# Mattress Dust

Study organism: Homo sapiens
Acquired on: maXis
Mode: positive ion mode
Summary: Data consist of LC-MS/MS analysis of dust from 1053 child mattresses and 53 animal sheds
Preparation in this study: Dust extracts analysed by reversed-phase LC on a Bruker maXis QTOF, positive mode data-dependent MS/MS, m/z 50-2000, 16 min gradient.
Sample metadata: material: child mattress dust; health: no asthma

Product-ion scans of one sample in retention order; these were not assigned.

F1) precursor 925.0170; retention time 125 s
strong (>30%): 922.008 923.012
medium (5-30%): 677.979 789.992
weak (<5%): 790.987

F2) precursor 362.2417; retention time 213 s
strong (>30%): 362.243
weak (<5%): 146.115

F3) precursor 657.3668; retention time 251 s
strong (>30%): 657.366

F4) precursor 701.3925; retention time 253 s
strong (>30%): 701.393

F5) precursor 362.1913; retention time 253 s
strong (>30%): 362.191 227.059 245.072

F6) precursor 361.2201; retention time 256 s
strong (>30%): 361.219
medium (5-30%): 359.180 256.189 337.165

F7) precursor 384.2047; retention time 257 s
strong (>30%): 384.202
medium (5-30%): 133.089 381.704

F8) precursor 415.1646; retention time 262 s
strong (>30%): 245.070 227.059 263.080 209.049
medium (5-30%): 228.062 153.021 246.075 415.165 171.030 210.052 264.083
weak (<5%): 189.040 140.033

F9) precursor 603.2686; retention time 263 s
strong (>30%): 415.164 245.069 227.059 263.080
medium (5-30%): 416.167 209.048
weak (<5%): 246.074 264.085 228.061 417.168 397.151

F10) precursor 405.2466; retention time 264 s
strong (>30%): 405.245
medium (5-30%): 133.083 233.066
weak (<5%): 403.202

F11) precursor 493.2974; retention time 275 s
strong (>30%): 493.299
medium (5-30%): 144.076 133.088 491.263 491.765 177.114 469.258

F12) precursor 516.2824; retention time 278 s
strong (>30%): 516.284
medium (5-30%): 513.269 177.114 513.771 144.073

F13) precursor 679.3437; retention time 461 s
strong (>30%): 679.346

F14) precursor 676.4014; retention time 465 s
strong (>30%): 676.400
medium (5-30%): 451.224 188.100 495.264 210.113 144.076 171.062 133.085 452.235 121.066 363.177
weak (<5%): 233.194 147.080

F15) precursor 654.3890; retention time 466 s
strong (>30%): 654.387
medium (5-30%): 133.086 233.188 407.204 166.091
weak (<5%): 495.264 177.111 451.231 651.387 147.081 363.175 169.085 651.885 277.215 144.076 121.066

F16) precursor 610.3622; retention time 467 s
strong (>30%): 610.361
medium (5-30%): 177.111 407.203
weak (<5%): 133.087 121.063 277.219 233.188 451.231 607.846 165.089 607.353 452.239 495.256 278.218 166.089 463.257 188.104 363.181 144.077 287.149 397.217 210.116

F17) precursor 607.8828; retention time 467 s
strong (>30%): 451.229 233.190 133.085 177.113 188.105 166.088 407.205 277.217 234.193 144.077 147.077 363.178 121.063
medium (5-30%): 540.279 265.166 165.091 408.204 449.292 495.254 496.261 163.110 331.177

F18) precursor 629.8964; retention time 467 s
strong (>30%): 233.191 144.077 166.087 277.219 451.230 177.114 221.142 147.082 133.085 165.089 495.255 331.167 363.180 452.222
medium (5-30%): 121.066

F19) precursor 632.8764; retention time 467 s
strong (>30%): 632.877
medium (5-30%): 166.096 133.085 177.110 144.080 232.126 121.069

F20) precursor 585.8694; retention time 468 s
strong (>30%): 144.075 121.065 277.217 407.202 177.113 233.190 133.085 451.232 363.178 166.092 495.255 165.092 221.140 147.081
medium (5-30%): 234.194 452.231 523.268 463.251 149.095 315.182 122.069 210.120

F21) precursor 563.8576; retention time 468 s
strong (>30%): 233.190 121.065 451.232 133.085 407.206 177.111 277.216 166.090 144.075 495.257 363.180
medium (5-30%): 147.082 210.118 259.208 408.206 135.078 452.231 149.098 234.190 165.092 278.221 188.103

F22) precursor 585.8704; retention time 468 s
strong (>30%): 233.190 451.232 133.085 144.076 177.113 407.204 221.137 121.063 277.215 166.089 452.237 165.090
medium (5-30%): 175.098 278.220 363.178 495.257 147.080 188.104 234.193 277.094 203.111 259.202

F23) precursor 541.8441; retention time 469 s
strong (>30%): 233.190 133.086 451.232 277.216 177.112 407.205 144.076 363.178 221.135 495.257 147.078 166.088
medium (5-30%): 121.063 165.092 278.219 135.080 163.113 419.232 149.096 131.070 175.096 119.086

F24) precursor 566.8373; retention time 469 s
strong (>30%): 566.837
medium (5-30%): 133.084 121.065 451.225 277.215
weak (<5%): 363.182 407.207 177.113 233.187 144.076 149.094 496.253 510.268 199.088 119.049 364.180 564.332 375.205 441.234 221.131 565.320 463.261

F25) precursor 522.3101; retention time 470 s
strong (>30%): 522.309
medium (5-30%): 233.190 519.796
weak (<5%): 519.299 177.113 277.216 451.232 363.178 407.205 408.211 144.074 147.077 423.274 133.085 121.064 495.258 520.309 331.169 435.214 496.257 166.089 150.070

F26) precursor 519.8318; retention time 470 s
strong (>30%): 233.189 407.205 144.075 133.086 451.233 177.112 277.215 121.065 495.256 363.179 165.090 423.268 188.102 234.192 147.081 221.138 452.236 243.123
medium (5-30%): 408.206 375.198 271.151 166.088

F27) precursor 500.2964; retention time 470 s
strong (>30%): 500.296
medium (5-30%): 497.289
weak (<5%): 451.231 497.785 407.202 233.189 363.179 144.077 243.120 147.079 277.216 495.261 177.111 184.075 121.064 287.147 221.139 278.216 496.257 452.232 479.246 331.167

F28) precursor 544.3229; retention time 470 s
strong (>30%): 544.321
medium (5-30%): 451.232 407.203
weak (<5%): 133.086 177.112 541.812 541.311 166.089 144.075 542.323 419.222 233.189 199.095 303.143 495.249 452.222 463.244 277.218 363.181 221.137

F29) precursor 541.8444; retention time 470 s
strong (>30%): 233.189 144.076 147.079 133.086 407.204 121.064 451.230 135.080 277.215 134.086 363.175 177.113 166.089
medium (5-30%): 188.099 495.261 163.112 287.151 539.271 271.150 523.279 364.180

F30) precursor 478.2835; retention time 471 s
strong (>30%): 478.283
medium (5-30%): 475.774 233.190 407.201 475.275 121.064
weak (<5%): 133.086 419.233 476.275 287.148 451.229 155.065 199.094 437.191 408.206 215.093 144.074 200.101 257.134 363.178 147.079 243.125

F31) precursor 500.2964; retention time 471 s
strong (>30%): 500.296
medium (5-30%): 233.190 497.286 497.797 451.231 407.204
weak (<5%): 121.066 363.182 177.114 375.193 243.119 147.080 463.249 498.288 277.220 444.234 184.067 408.212 495.249 144.073 234.196 166.087

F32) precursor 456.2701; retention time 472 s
strong (>30%): 456.270
medium (5-30%): 453.262 453.758 375.200 451.231 121.064
weak (<5%): 287.146 407.207 331.171 215.088 147.080 171.063 364.174 435.222 177.121 199.095 277.219 155.068 454.764 170.086 271.150 233.189

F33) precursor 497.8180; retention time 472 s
strong (>30%): 184.073 375.204 233.190
medium (5-30%): 121.065 407.202 204.999 133.086 377.202 188.099 481.258 259.201 104.107 177.112 147.080 277.216 177.005 234.194 363.174 207.009 331.167 144.074 373.199

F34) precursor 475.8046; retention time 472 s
strong (>30%): 233.189 437.190 375.243 451.232 407.206 363.177 277.219 233.070 121.063 165.091 313.210 287.145 177.112 364.180 452.233 166.092 332.215
medium (5-30%): 331.171 215.094 144.075 393.160 200.103

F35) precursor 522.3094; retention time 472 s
strong (>30%): 522.308
medium (5-30%): 519.799 519.308 121.063 407.205 233.189 363.182 495.248 341.269 133.084

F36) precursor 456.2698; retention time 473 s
strong (>30%): 456.271
medium (5-30%): 133.088 375.203 453.761 233.069 453.257 233.191 121.067 151.095 204.999 419.217 243.116 326.308
weak (<5%): 145.017 171.060 177.008

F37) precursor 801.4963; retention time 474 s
strong (>30%): 801.496

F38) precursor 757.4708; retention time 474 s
strong (>30%): 757.470
weak (<5%): 133.085 147.081

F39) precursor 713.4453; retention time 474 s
strong (>30%): 713.444
weak (<5%): 165.093 710.489 177.115

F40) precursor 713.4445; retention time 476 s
strong (>30%): 713.443

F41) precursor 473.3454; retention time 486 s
strong (>30%): 473.345
medium (5-30%): 115.965 113.964 195.919

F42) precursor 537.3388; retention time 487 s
strong (>30%): 537.340
weak (<5%): 215.096

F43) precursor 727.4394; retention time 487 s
strong (>30%): 727.434
medium (5-30%): 133.085 188.099 451.230 177.111 166.090 247.205
weak (<5%): 363.177 725.452 724.493 144.077 495.252

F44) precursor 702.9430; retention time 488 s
strong (>30%): 177.113 247.204 133.084 291.230 407.204 144.076 232.130 147.081 166.091 121.063 210.113 311.197
medium (5-30%): 495.252 451.224 175.094 408.204 333.720

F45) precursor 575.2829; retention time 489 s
strong (>30%): 575.281
medium (5-30%): 455.333 177.112 133.085 573.344 495.326 233.192
weak (<5%): 456.338 121.064

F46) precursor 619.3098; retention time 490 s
strong (>30%): 619.309
medium (5-30%): 617.368 499.357
weak (<5%): 133.087 539.353 177.114 501.372 247.205 500.365

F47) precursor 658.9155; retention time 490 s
strong (>30%): 561.398 562.397 177.112 247.207
medium (5-30%): 147.078 133.085 657.314 451.225 166.091 144.074 291.231 407.206 495.247 577.359 155.102 232.131 578.374 311.209 273.218

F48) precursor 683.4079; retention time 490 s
strong (>30%): 683.408
medium (5-30%): 605.424 133.087 177.112 166.086 247.203 165.091 680.448 149.092 606.418 221.139 188.100

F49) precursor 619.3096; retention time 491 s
strong (>30%): 619.310
medium (5-30%): 617.369 499.360
weak (<5%): 500.359 539.357 133.085 265.114 121.065 516.356

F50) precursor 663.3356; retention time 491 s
strong (>30%): 663.336
medium (5-30%): 661.395
weak (<5%): 543.386 544.387 562.396 133.083 177.116

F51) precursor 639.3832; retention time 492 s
strong (>30%): 561.397 639.383
medium (5-30%): 562.400
weak (<5%): 563.405 133.085 166.089 636.436 221.141 247.205 177.112

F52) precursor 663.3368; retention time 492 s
strong (>30%): 663.336
medium (5-30%): 661.394
weak (<5%): 543.384 561.386 544.386 133.085 583.376

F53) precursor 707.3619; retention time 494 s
strong (>30%): 707.361
medium (5-30%): 705.420 605.426
weak (<5%): 606.427 607.423 587.415 608.431 588.416

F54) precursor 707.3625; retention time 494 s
strong (>30%): 707.360
medium (5-30%): 705.420 607.433
weak (<5%): 587.414 605.422 606.411 608.425 177.113 588.427

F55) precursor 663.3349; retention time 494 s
strong (>30%): 663.336
medium (5-30%): 661.391 133.087 543.383
weak (<5%): 544.388 622.398

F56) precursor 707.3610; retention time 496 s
strong (>30%): 707.361
medium (5-30%): 705.417 607.421
weak (<5%): 587.410

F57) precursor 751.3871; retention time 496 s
strong (>30%): 751.388
medium (5-30%): 650.456
weak (<5%): 651.455

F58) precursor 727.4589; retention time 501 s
strong (>30%): 727.460
weak (<5%): 724.469

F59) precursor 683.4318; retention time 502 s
strong (>30%): 683.432
weak (<5%): 177.111

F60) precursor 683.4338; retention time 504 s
strong (>30%): 683.434
weak (<5%): 597.321

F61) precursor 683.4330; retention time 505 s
strong (>30%): 683.435
weak (<5%): 133.082

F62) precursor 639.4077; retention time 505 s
strong (>30%): 639.408
weak (<5%): 133.087

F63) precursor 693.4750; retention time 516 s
strong (>30%): 693.475
